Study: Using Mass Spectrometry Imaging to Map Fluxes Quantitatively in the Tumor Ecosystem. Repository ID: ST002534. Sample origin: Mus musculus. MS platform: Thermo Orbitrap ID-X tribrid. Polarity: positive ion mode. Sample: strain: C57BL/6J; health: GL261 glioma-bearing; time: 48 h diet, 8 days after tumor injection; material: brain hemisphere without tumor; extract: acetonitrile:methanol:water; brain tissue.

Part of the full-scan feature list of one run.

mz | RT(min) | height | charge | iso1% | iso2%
315.084 | 13.55 | 4.2e3 | - | - | -
209.069 | 13.55 | 3.8e3 | - | - | -
164.898 | 13.55 | 3.0e3 | - | - | -
162.906 | 13.55 | 2.8e3 | - | - | -
69.033 | 13.55 | 2.4e3 | - | - | -
216.868 | 13.58 | 3.8e4 | - | - | -
312.821 | 13.58 | 2.7e4 | - | - | -
218.866 | 13.58 | 1.2e4 | - | - | -
98.984 | 13.58 | 1.0e4 | - | - | -
130.159 | 13.58 | 1.0e4 | - | - | -
252.878 | 13.58 | 6.3e3 | - | - | -
520.708 | 13.58 | 4.3e3 | - | - | -
151.061 | 13.58 | 4.0e3 | - | - | -
302.810 | 13.58 | 2.9e3 | - | - | -
93.045 | 13.58 | 2.8e3 | - | - | -
412.777 | 13.58 | 2.6e3 | - | - | -
354.780 | 13.62 | 3.6e4 | - | - | -
176.871 | 13.62 | 2.8e4 | - | - | -
229.047 | 13.62 | 1.9e4 | - | - | -
350.777 | 13.62 | 1.8e4 | - | - | -
356.778 | 13.62 | 1.4e4 | - | - | -
436.726 | 13.62 | 1.1e4 | - | - | -
498.726 | 13.62 | 1.1e4 | - | - | -
398.770 | 13.62 | 9.6e3 | - | - | -
162.897 | 13.62 | 9.5e3 | - | - | -
277.095 | 13.62 | 8.7e3 | - | - | -
176.870 | 13.62 | 7.6e3 | - | - | -
536.682 | 13.62 | 5.0e3 | - | - | -
400.768 | 13.62 | 4.4e3 | - | - | -
176.868 | 13.62 | 4.1e3 | - | - | -
203.139 | 13.62 | 3.0e3 | - | - | -
622.727 | 13.62 | 2.8e3 | - | - | -
582.708 | 13.62 | 2.7e3 | - | - | -
194.877 | 13.62 | 2.6e3 | - | - | -
562.724 | 13.62 | 2.3e3 | - | - | -
312.815 | 13.62 | 2.2e3 | - | - | -
232.842 | 13.65 | 3.1e4 | - | - | -
74.096 | 13.65 | 3.0e4 | - | - | -
316.786 | 13.65 | 3.0e4 | - | - | -
250.047 | 13.65 | 1.5e4 | - | - | -
292.837 | 13.65 | 1.5e4 | - | - | -
372.752 | 13.65 | 1.3e4 | - | - | -
146.979 | 13.65 | 1.2e4 | - | - | -
96.927 | 13.65 | 1.1e4 | - | - | -
234.840 | 13.65 | 8.1e3 | - | - | -
438.724 | 13.65 | 5.6e3 | - | - | -
454.698 | 13.65 | 4.8e3 | - | - | -
560.727 | 13.65 | 4.7e3 | - | - | -
676.657 | 13.65 | 4.5e3 | - | - | -
598.683 | 13.65 | 4.4e3 | - | - | -
234.873 | 13.65 | 3.9e3 | - | - | -
376.788 | 13.65 | 3.2e3 | - | - | -
430.749 | 13.65 | 3.2e3 | - | - | -
370.747 | 13.65 | 3.0e3 | - | - | -
638.701 | 13.65 | 2.6e3 | - | - | -
250.843 | 13.65 | 2.5e3 | - | - | -
146.980 | 13.68 | 5.8e4 | - | - | -
96.928 | 13.68 | 4.6e4 | - | - | -
328.795 | 13.68 | 4.5e4 | - | - | -
370.754 | 13.68 | 3.5e4 | - | - | -
180.872 | 13.68 | 1.4e4 | - | - | -
414.744 | 13.68 | 1.3e4 | - | - | -
452.700 | 13.68 | 8.5e3 | - | - | -
514.700 | 13.68 | 8.2e3 | - | - | -
290.834 | 13.68 | 6.9e3 | - | - | -
312.862 | 13.68 | 6.2e3 | - | - | -
114.091 | 13.68 | 6.2e3 | - | - | -
422.717 | 13.68 | 5.5e3 | - | - | -
243.981 | 13.68 | 5.1e3 | - | - | -
614.657 | 13.68 | 4.8e3 | - | - | -
113.107 | 13.68 | 4.6e3 | - | - | -
552.656 | 13.68 | 3.9e3 | - | - | -
516.698 | 13.68 | 3.8e3 | - | - | -
318.784 | 13.68 | 3.8e3 | - | - | -
115.087 | 13.68 | 3.8e3 | - | - | -
492.693 | 13.68 | 3.4e3 | - | - | -
538.680 | 13.68 | 2.4e3 | - | - | -
578.699 | 13.68 | 2.3e3 | - | - | -
202.228 | 13.72 | 2.0e4 | - | - | -
366.751 | 13.72 | 2.0e4 | - | - | -
254.881 | 13.72 | 1.5e4 | - | - | -
330.793 | 13.72 | 1.1e4 | - | - | -
368.749 | 13.72 | 7.8e3 | - | - | -
95.060 | 13.72 | 6.7e3 | - | - | -
123.100 | 13.72 | 5.8e3 | - | - | -
428.751 | 13.72 | 4.8e3 | - | - | -
170.118 | 13.72 | 4.5e3 | - | - | -
233.915 | 13.72 | 4.4e3 | - | - | -
416.742 | 13.72 | 4.3e3 | - | - | -
660.683 | 13.72 | 4.0e3 | - | - | -
612.690 | 13.72 | 3.3e3 | - | - | -
650.645 | 13.72 | 3.2e3 | - | - | -
96.044 | 13.72 | 3.1e3 | - | - | -
488.689 | 13.72 | 2.9e3 | - | - | -
297.922 | 13.72 | 2.8e3 | - | - | -
97.991 | 13.72 | 2.8e3 | - | - | -
232.040 | 13.72 | 2.5e3 | - | - | -
568.661 | 13.72 | 2.4e3 | - | - | -
466.707 | 13.75 | 8.9e3 | - | - | -
315.933 | 13.75 | 7.3e3 | - | - | -
103.956 | 13.75 | 6.4e3 | - | - | -
352.775 | 13.75 | 5.8e3 | - | - | -
235.913 | 13.75 | 4.1e3 | - | - | -
566.664 | 13.75 | 4.1e3 | - | - | -
468.705 | 13.75 | 3.5e3 | - | - | -
134.012 | 13.75 | 3.5e3 | - | - | -
93.045 | 13.75 | 3.4e3 | - | - | -
408.741 | 13.75 | 3.2e3 | - | - | -
550.689 | 13.75 | 3.1e3 | - | - | -
642.672 | 13.75 | 3.0e3 | - | - | -
116.002 | 13.75 | 3.0e3 | - | - | -
109.076 | 13.75 | 2.9e3 | - | - | -
490.751 | 13.75 | 2.4e3 | - | - | -
105.070 | 13.75 | 2.4e3 | - | - | -
332.790 | 13.75 | 2.3e3 | - | - | -
214.253 | 13.75 | 2.2e3 | - | - | -
158.961 | 13.78 | 6.7e4 | - | - | -
92.036 | 13.78 | 1.8e4 | - | - | -
406.743 | 13.78 | 8.9e3 | - | - | -
542.715 | 13.78 | 6.6e3 | - | - | -
450.733 | 13.78 | 5.4e3 | - | - | -
126.055 | 13.78 | 5.1e3 | - | - | -
130.966 | 13.78 | 4.5e3 | - | - | -
188.070 | 13.78 | 4.5e3 | - | - | -
163.133 | 13.78 | 4.2e3 | - | - | -
132.077 | 13.78 | 4.0e3 | - | - | -
350.818 | 13.78 | 3.7e3 | - | - | -
588.646 | 13.78 | 2.6e3 | - | - | -
136.076 | 13.78 | 2.5e3 | - | - | -
88.112 | 13.81 | 1.2e4 | - | - | -
466.803 | 13.81 | 1.2e4 | - | - | -
526.741 | 13.81 | 8.8e3 | - | - | -
504.759 | 13.81 | 8.2e3 | - | - | -
314.819 | 13.81 | 5.9e3 | - | - | -
564.697 | 13.81 | 4.9e3 | - | - | -
123.080 | 13.81 | 4.0e3 | - | - | -
125.071 | 13.81 | 3.8e3 | - | - | -
96.044 | 13.81 | 3.7e3 | - | - | -
214.924 | 13.81 | 3.6e3 | - | - | -
86.096 | 13.81 | 3.3e3 | - | - | -
506.757 | 13.81 | 3.1e3 | - | - | -
97.065 | 13.81 | 2.4e3 | - | - | -
534.715 | 13.81 | 2.3e3 | - | - | -
100.024 | 13.81 | 2.3e3 | - | - | -
212.092 | 13.85 | 4.8e4 | - | - | -
488.785 | 13.85 | 1.4e4 | - | - | -
112.051 | 13.85 | 7.5e3 | - | - | -
128.071 | 13.85 | 4.5e3 | - | - | -
104.037 | 13.85 | 4.4e3 | - | - | -
141.051 | 13.85 | 4.0e3 | - | - | -
105.045 | 13.85 | 3.5e3 | - | - | -
127.087 | 13.85 | 3.3e3 | - | - | -
452.805 | 13.85 | 2.7e3 | - | - | -
216.925 | 13.85 | 2.7e3 | - | - | -
334.844 | 13.85 | 2.7e3 | - | - | -
168.069 | 13.85 | 2.4e3 | - | - | -
214.927 | 13.88 | 4.8e4 | - | - | -
173.478 | 13.88 | 4.0e4 | - | - | -
412.873 | 13.88 | 3.3e4 | - | - | -
428.847 | 13.88 | 3.3e4 | - | - | -
104.071 | 13.88 | 2.5e4 | - | - | -
450.829 | 13.88 | 2.5e4 | - | - | -
130.159 | 13.88 | 1.8e4 | - | - | -
202.180 | 13.88 | 1.8e4 | 1 | 21 | -
296.847 | 13.88 | 1.7e4 | - | - | -
198.950 | 13.88 | 1.5e4 | - | - | -
432.847 | 13.88 | 1.4e4 | - | - | -
472.811 | 13.88 | 1.3e4 | - | - | -
510.767 | 13.88 | 1.3e4 | - | - | -
588.837 | 13.88 | 1.2e4 | - | - | -
121.086 | 13.88 | 1.1e4 | - | - | -
292.904 | 13.88 | 1.1e4 | - | - | -
190.107 | 13.88 | 9.2e3 | - | - | -
390.891 | 13.88 | 9.1e3 | - | - | -
193.995 | 13.88 | 8.9e3 | - | - | -
158.154 | 13.88 | 8.8e3 | - | - | -
86.060 | 13.88 | 8.8e3 | - | - | -
89.060 | 13.88 | 8.7e3 | - | - | -
312.850 | 13.88 | 8.5e3 | - | - | -
234.077 | 13.88 | 7.9e3 | - | - | -
266.865 | 13.88 | 7.8e3 | - | - | -
274.894 | 13.88 | 7.8e3 | - | - | -
139.123 | 13.88 | 7.7e3 | - | - | -
238.907 | 13.88 | 7.7e3 | - | - | -
277.972 | 13.88 | 6.9e3 | - | - | -
113.107 | 13.88 | 6.8e3 | - | - | -
102.127 | 13.88 | 6.7e3 | - | - | -
151.096 | 13.88 | 6.6e3 | - | - | -
278.980 | 13.88 | 6.5e3 | - | - | -
276.144 | 13.88 | 6.4e3 | - | - | -
318.829 | 13.88 | 6.2e3 | - | - | -
214.144 | 13.88 | 6.1e3 | - | - | -
102.055 | 13.88 | 6.1e3 | - | - | -
103.075 | 13.88 | 6.0e3 | - | - | -
130.086 | 13.88 | 5.9e3 | - | - | -
626.793 | 13.88 | 5.9e3 | - | - | -
648.775 | 13.88 | 5.8e3 | - | - | -
159.113 | 13.88 | 5.6e3 | - | - | -
173.081 | 13.88 | 5.6e3 | - | - | -
414.849 | 13.88 | 5.5e3 | - | - | -
